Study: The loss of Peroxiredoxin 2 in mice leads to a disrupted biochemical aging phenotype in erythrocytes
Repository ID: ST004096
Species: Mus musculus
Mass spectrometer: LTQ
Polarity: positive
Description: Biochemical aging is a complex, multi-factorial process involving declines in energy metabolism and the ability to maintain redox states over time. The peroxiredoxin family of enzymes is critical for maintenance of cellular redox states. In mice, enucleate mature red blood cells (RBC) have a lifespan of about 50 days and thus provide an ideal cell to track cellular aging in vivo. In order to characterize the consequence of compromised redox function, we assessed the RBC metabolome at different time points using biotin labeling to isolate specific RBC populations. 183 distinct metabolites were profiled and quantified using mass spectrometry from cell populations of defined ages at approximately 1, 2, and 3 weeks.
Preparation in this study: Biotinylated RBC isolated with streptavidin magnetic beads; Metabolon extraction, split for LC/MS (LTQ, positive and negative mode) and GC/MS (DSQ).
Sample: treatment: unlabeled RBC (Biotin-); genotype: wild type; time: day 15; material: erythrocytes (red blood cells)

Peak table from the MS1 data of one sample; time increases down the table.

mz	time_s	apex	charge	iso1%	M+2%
538.3	362	2.4e4	-	-	-
683.2	362	1.5e4	-	-	-
507.3	362	1.5e4	-	-	-
752.6	362	1.3e4	-	-	-
423.4	362	1.1e4	-	-	-
440.1	362	6.5e4	-	-	-
495.2	362	5.1e4	-	-	-
233.1	362	1.6e4	-	-	-
710.5	362	1.3e4	-	-	-
299.2	363	3.2e4	-	-	-
158.2	363	1.5e4	-	-	-
481.4	363	1.0e4	-	-	-
145.2	363	8.3e3	-	-	-
586.2	363	3.4e4	1	46	-
240.1	363	2.2e4	-	-	-
719.9	363	2.1e4	-	-	-
451.3	363	1.9e4	-	-	-
507.9	363	1.5e4	-	-	-
286.2	363	1.4e4	-	-	-
646.3	363	1.4e4	-	-	-
876.7	363	1.3e4	-	-	-
732.4	363	1.1e4	-	-	-
951.3	363	1.1e4	-	-	-
143.2	363	1.0e4	-	-	-
984.5	363	9.3e3	-	-	-
714.3	363	9.0e3	-	-	-
979.9	363	7.8e3	-	-	-
130.2	364	4.8e4	-	-	-
164.4	364	3.9e4	-	-	-
195.1	364	3.9e4	-	-	-
224.2	364	3.2e4	-	-	-
718.1	364	1.9e4	-	-	-
765.6	364	1.9e4	-	-	-
660.3	364	1.4e4	-	-	-
352.4	364	8.7e3	-	-	-
427.2	364	3.9e4	-	-	-
129.1	364	3.4e4	-	-	-
722.5	364	2.8e4	-	-	-
133.1	364	2.8e4	-	-	-
367.3	364	2.5e4	-	-	-
381.4	364	2.4e4	-	-	-
839.8	364	1.9e4	-	-	-
336.9	364	1.8e4	-	-	-
370.3	364	1.7e4	-	-	-
288.1	364	1.7e4	-	-	-
852.1	364	1.3e4	-	-	-
561.3	364	1.3e4	-	-	-
867.7	364	1.3e4	-	-	-
630.5	364	1.2e4	-	-	-
530.7	364	1.1e4	-	-	-
985.2	364	1.1e4	-	-	-
476.5	364	9.6e3	-	-	-
764.6	364	9.6e3	-	-	-
923.7	364	9.2e3	-	-	-
831.4	365	5.0e4	-	-	-
848.4	365	3.6e4	-	-	-
780.4	365	3.3e4	-	-	-
213.1	365	2.3e4	-	-	-
403.4	365	2.0e4	-	-	-
857.6	365	1.9e4	-	-	-
478.1	365	1.9e4	-	-	-
159.2	365	1.9e4	-	-	-
872.6	365	1.8e4	-	-	-
386.3	365	1.7e4	-	-	-
327.2	365	1.7e4	-	-	-
371.4	365	1.6e4	-	-	-
523.2	365	1.6e4	-	-	-
888.3	365	1.4e4	-	-	-
132.3	365	1.3e4	-	-	-
134.2	365	1.2e4	-	-	-
733.7	365	1.1e4	-	-	-
329.3	365	3.5e4	-	-	-
662.2	365	3.4e4	-	-	-
701.2	365	3.1e4	-	-	-
649.6	365	2.7e4	-	-	-
346.2	365	2.0e4	-	-	-
290.1	365	1.8e4	-	-	-
570.1	365	1.7e4	-	-	-
520.3	365	1.6e4	-	-	-
250.3	365	1.6e4	-	-	-
282.2	365	1.6e4	-	-	-
798.8	365	1.5e4	-	-	-
527.6	365	1.3e4	-	-	-
482.4	365	1.1e4	-	-	-
577.8	365	9.8e3	-	-	-
491.2	365	9.6e3	-	-	-
738.3	365	5.9e4	1	58	-
731.5	365	2.0e4	-	-	-
366.1	365	1.5e4	-	-	-
644.5	365	1.3e4	-	-	-
608.4	365	1.2e4	-	-	-
711.3	365	1.2e4	-	-	-
492.2	365	1.1e4	-	-	-
374.3	365	1.0e4	-	-	-
116.2	365	8.6e3	-	-	-
431.4	366	5.6e4	-	-	-
774.3	366	4.1e4	1	60	-
322.4	366	2.0e4	-	-	-
376.1	366	2.0e4	-	-	-
320.7	366	2.0e4	-	-	-
508.4	366	1.7e4	-	-	-
499.3	366	1.5e4	-	-	-
899.8	366	1.4e4	1	82	-
872.2	366	1.1e4	-	-	-
831.7	366	4.7e4	-	-	-
329.9	366	4.6e4	-	-	-
468.0	366	4.5e4	1	41	-
390.4	366	4.1e4	-	-	-
839.1	366	3.8e4	1	43	-
843.3	366	3.7e4	1	61	-
833.8	366	3.7e4	-	-	-
323.4	366	3.7e4	-	-	-
432.5	366	3.2e4	-	-	-
490.2	366	2.8e4	1	50	-
747.4	366	2.7e4	-	-	-
647.1	366	2.7e4	-	-	-
302.1	366	2.5e4	-	-	-
846.2	366	2.5e4	-	-	-
730.4	366	2.1e4	-	-	-
343.3	366	2.1e4	-	-	-
259.2	366	2.0e4	-	-	-
640.4	366	1.6e4	-	-	-
578.3	366	1.6e4	-	-	-
447.2	366	1.5e4	-	-	-
238.1	366	1.4e4	-	-	-
369.3	366	1.4e4	-	-	-
661.5	366	1.3e4	-	-	-
214.1	366	1.2e4	-	-	-
263.0	366	1.2e4	-	-	-
252.2	366	1.0e4	-	-	-
787.7	366	6.4e4	-	-	-
832.6	366	4.0e4	-	-	-
255.1	366	3.7e4	-	-	-
302.9	366	3.4e4	-	-	-
542.3	366	3.2e4	-	-	-
703.5	366	2.4e4	-	-	-
479.1	366	2.1e4	-	-	-
449.6	366	2.1e4	-	-	-
404.4	366	1.9e4	-	-	-
316.3	366	1.9e4	-	-	-
524.6	366	1.8e4	-	-	-
776.4	366	1.7e4	-	-	-
274.2	366	1.6e4	-	-	-
221.0	366	1.6e4	-	-	-
867.1	366	1.5e4	-	-	-
685.9	366	1.5e4	-	-	-
755.5	366	1.5e4	-	-	-
869.7	366	1.4e4	1	78	-
672.8	366	1.3e4	-	-	-
687.8	366	1.2e4	-	-	-
517.2	366	1.2e4	-	-	-
585.5	366	1.2e4	-	-	-
709.1	366	1.1e4	-	-	-
674.1	366	9.7e3	-	-	-
326.8	367	5.9e4	-	-	-
164.1	367	5.0e4	-	-	-
896.5	367	3.5e4	1	88	-
540.4	367	2.9e4	-	-	-
663.5	367	2.6e4	-	-	-
344.2	367	2.5e4	-	-	-
188.1	367	2.2e4	-	-	-
345.2	367	2.0e4	-	-	-
706.7	367	1.9e4	-	-	-
226.2	367	1.5e4	-	-	-
692.2	367	1.3e4	-	-	-
242.3	367	1.3e4	-	-	-
351.2	367	1.1e4	-	-	-
118.3	367	9.4e3	-	-	-
361.8	367	3.5e4	-	-	-
681.2	367	3.4e4	1	56	-
827.8	367	2.3e4	-	-	-
215.1	367	2.0e4	-	-	-
342.5	367	1.6e4	-	-	-
793.6	367	1.6e4	1	67	-
548.3	367	1.5e4	-	-	-
461.4	367	1.5e4	-	-	-
276.1	367	1.4e4	-	-	-
293.2	367	1.4e4	-	-	-
460.4	367	1.1e4	-	-	-
746.4	368	4.2e4	-	-	-
659.6	368	4.0e4	-	-	-
413.5	368	3.3e4	-	-	-
894.6	368	3.0e4	-	-	-
280.1	368	2.9e4	-	-	-
835.4	368	2.6e4	-	-	-
525.3	368	2.3e4	-	-	-
335.1	368	2.1e4	-	-	-
702.1	368	1.7e4	-	-	-
534.2	368	1.3e4	-	-	-
947.6	368	1.0e4	-	-	-
526.1	368	6.2e4	-	-	-
830.9	368	5.4e4	-	-	-
637.5	368	4.5e4	1	37	-
527.3	368	3.9e4	-	-	-
852.6	368	2.7e4	-	-	-
502.4	368	2.0e4	-	-	-
352.5	368	1.9e4	-	-	-
237.2	368	1.8e4	-	-	-
470.2	368	1.8e4	-	-	-
854.6	368	1.8e4	-	-	-
